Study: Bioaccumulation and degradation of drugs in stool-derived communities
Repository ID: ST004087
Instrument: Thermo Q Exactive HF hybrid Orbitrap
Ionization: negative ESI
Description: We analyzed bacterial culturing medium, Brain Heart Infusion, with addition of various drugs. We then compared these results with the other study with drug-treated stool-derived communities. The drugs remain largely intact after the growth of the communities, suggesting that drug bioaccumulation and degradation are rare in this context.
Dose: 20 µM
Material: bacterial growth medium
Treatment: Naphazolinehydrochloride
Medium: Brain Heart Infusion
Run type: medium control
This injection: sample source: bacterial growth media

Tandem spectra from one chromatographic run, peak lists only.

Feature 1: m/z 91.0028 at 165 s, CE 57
Peak m/z|Abund
70.5301|1.000
63.7788|0.996
56.9908|0.942
71.6550|0.872

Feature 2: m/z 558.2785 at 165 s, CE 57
Peak m/z|Abund
558.2777|1.000
171.0772|0.296
514.2526|0.262
141.9071|0.187
108.8747|0.157
86.9914|0.142
119.0833|0.137

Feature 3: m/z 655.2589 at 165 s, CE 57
Peak m/z|Abund
655.2578|1.000
55.9543|0.157
91.9675|0.157
432.3012|0.152

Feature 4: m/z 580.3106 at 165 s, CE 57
Peak m/z|Abund
580.3120|1.000
482.2986|0.219
336.8254|0.203
432.7271|0.193
89.1061|0.181
139.8269|0.177
508.8909|0.170

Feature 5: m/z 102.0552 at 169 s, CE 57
Peak m/z|Abund
102.0552|1.000
100.9250|0.047

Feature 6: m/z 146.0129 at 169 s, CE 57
Peak m/z|Abund
102.0551|1.000
128.0345|0.427
102.0336|0.021
85.0289|0.020

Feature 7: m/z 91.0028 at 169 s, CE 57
Peak m/z|Abund
62.8179|1.000
74.3076|0.993

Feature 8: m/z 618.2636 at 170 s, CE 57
Peak m/z|Abund
128.0349|1.000
151.1066|0.891
604.5909|0.863
51.3693|0.830
70.1146|0.820
56.0933|0.813

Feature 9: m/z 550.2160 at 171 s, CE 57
Peak m/z|Abund
515.1515|1.000
528.6780|0.983
111.1116|0.946
263.9835|0.841
63.0135|0.792

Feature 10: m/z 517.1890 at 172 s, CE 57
Peak m/z|Abund
175.0720|1.000
302.5701|0.249
114.9097|0.158
463.5712|0.136
132.9266|0.129
67.8282|0.114

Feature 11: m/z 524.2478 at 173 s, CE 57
Peak m/z|Abund
154.7328|1.000
181.7509|0.931
74.8741|0.869
67.8048|0.812
270.8951|0.777
189.1971|0.770
54.8771|0.715
79.4996|0.710

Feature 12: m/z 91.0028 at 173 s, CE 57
Peak m/z|Abund
60.6258|1.000
50.9101|0.971

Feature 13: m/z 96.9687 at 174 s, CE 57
Peak m/z|Abund
78.9581|1.000
96.9687|0.117

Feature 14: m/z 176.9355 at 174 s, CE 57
Peak m/z|Abund
78.9582|1.000
176.9355|0.137
158.9248|0.137

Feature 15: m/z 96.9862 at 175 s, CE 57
Peak m/z|Abund
78.9581|1.000

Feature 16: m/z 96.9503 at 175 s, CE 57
Peak m/z|Abund
78.9582|1.000

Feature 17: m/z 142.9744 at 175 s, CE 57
Peak m/z|Abund
118.4623|1.000
65.9196|0.927
51.7773|0.856
51.5544|0.850
70.6727|0.830
70.7298|0.826
83.7169|0.787
89.8808|0.741

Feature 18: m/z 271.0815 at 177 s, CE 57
Peak m/z|Abund
96.9687|1.000
78.9581|0.808
137.5514|0.016
108.4757|0.015
175.5143|0.014
60.3081|0.013
119.7132|0.013
144.1261|0.013
152.3951|0.013
66.3974|0.012
73.6400|0.011

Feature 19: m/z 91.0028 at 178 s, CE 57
Peak m/z|Abund
75.1221|1.000
59.4452|0.958
81.9841|0.929
50.6026|0.904

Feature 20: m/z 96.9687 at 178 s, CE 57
Peak m/z|Abund
78.9581|1.000
96.9688|0.114

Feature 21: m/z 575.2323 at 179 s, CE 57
Peak m/z|Abund
575.2354|1.000
557.2245|0.639
303.2732|0.618
227.7895|0.553
71.0884|0.496

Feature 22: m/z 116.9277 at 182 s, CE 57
Peak m/z|Abund
116.9277|1.000
99.9249|0.815
73.0285|0.121
100.9252|0.059

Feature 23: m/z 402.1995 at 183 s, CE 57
Peak m/z|Abund
402.1980|1.000
128.0347|0.410
127.0500|0.275
271.2504|0.263
61.0594|0.259

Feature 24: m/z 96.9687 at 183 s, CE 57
Peak m/z|Abund
78.9581|1.000
96.9687|0.131

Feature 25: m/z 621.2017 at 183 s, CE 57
Peak m/z|Abund
308.4508|1.000
100.4684|0.954
60.8969|0.938
81.4089|0.934

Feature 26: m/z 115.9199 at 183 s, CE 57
Peak m/z|Abund
115.9200|1.000
99.9251|0.707
84.0109|0.094

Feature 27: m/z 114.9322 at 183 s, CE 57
Peak m/z|Abund
114.9323|1.000
81.9522|0.186
79.9565|0.176
81.9605|0.032
99.8595|0.021

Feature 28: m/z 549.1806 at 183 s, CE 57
Peak m/z|Abund
308.9231|1.000
270.8698|0.979
418.0826|0.967
182.1403|0.945

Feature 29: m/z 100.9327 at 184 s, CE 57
Peak m/z|Abund
56.1499|1.000

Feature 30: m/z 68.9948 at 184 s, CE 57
Peak m/z|Abund
68.9948|1.000
60.5164|0.073

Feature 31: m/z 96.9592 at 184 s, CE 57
Peak m/z|Abund
96.9593|1.000
79.9565|0.195
78.9582|0.122

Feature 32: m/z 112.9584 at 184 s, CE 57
Peak m/z|Abund
79.9564|1.000
68.9948|0.159
63.9613|0.041
67.9675|0.029
52.0696|0.018

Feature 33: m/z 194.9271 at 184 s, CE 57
Peak m/z|Abund
96.9592|1.000
79.9564|0.073
194.9274|0.012

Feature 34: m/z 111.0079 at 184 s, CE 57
Peak m/z|Abund
111.0081|1.000
52.2139|0.169

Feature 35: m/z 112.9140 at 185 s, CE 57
Peak m/z|Abund
79.9565|1.000
68.9947|0.225

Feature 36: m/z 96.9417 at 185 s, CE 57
Peak m/z|Abund
79.9565|1.000
78.9581|0.151

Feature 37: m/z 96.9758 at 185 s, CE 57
Peak m/z|Abund
79.9565|1.000
78.9582|0.227

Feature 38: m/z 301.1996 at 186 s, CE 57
Peak m/z|Abund
301.1996|1.000
215.1886|0.340
112.0187|0.214
94.1107|0.207
61.8906|0.201

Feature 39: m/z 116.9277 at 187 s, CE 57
Peak m/z|Abund
116.9277|1.000
99.9249|0.587
73.0284|0.075
106.6534|0.041
57.4913|0.040
108.7952|0.038

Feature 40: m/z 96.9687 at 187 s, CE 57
Peak m/z|Abund
78.9581|1.000
79.9564|0.288

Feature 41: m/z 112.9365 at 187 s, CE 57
Peak m/z|Abund
68.9949|1.000
112.9363|0.169
79.9563|0.065
72.9408|0.012

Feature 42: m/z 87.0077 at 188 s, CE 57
Peak m/z|Abund
83.7592|1.000
60.3170|0.777
56.5572|0.685
83.2478|0.652

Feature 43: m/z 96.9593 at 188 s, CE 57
Peak m/z|Abund
78.9581|1.000
96.9592|0.863
79.9565|0.203
54.1942|0.013

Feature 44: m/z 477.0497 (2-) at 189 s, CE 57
Peak m/z|Abund
78.9583|1.000
505.7841|0.982
88.9546|0.956
381.8570|0.945
607.2343|0.927
97.5228|0.912
484.6124|0.852
159.9870|0.828

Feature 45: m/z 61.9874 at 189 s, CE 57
Peak m/z|Abund
61.9875|1.000

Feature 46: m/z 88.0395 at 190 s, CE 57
Peak m/z|Abund
88.0393|1.000
62.3846|0.649

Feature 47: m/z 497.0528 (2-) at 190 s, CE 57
Peak m/z|Abund
78.9582|1.000
638.1247|0.812
952.9748|0.757
119.4021|0.751
71.4741|0.712
898.2467|0.700
310.9215|0.689
125.3540|0.678
102.5224|0.655

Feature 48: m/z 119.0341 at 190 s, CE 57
Peak m/z|Abund
60.2579|1.000
79.3686|0.939
92.2639|0.932

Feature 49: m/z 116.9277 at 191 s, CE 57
Peak m/z|Abund
116.9277|1.000
99.9249|0.717
73.0285|0.070
55.6533|0.033
54.2954|0.031

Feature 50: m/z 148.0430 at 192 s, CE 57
Peak m/z|Abund
76.4375|1.000
63.2180|0.977
81.7654|0.937
57.7622|0.897
52.8431|0.844

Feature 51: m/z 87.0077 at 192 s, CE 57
Peak m/z|Abund
65.8868|1.000
60.6635|0.982
60.0526|0.901
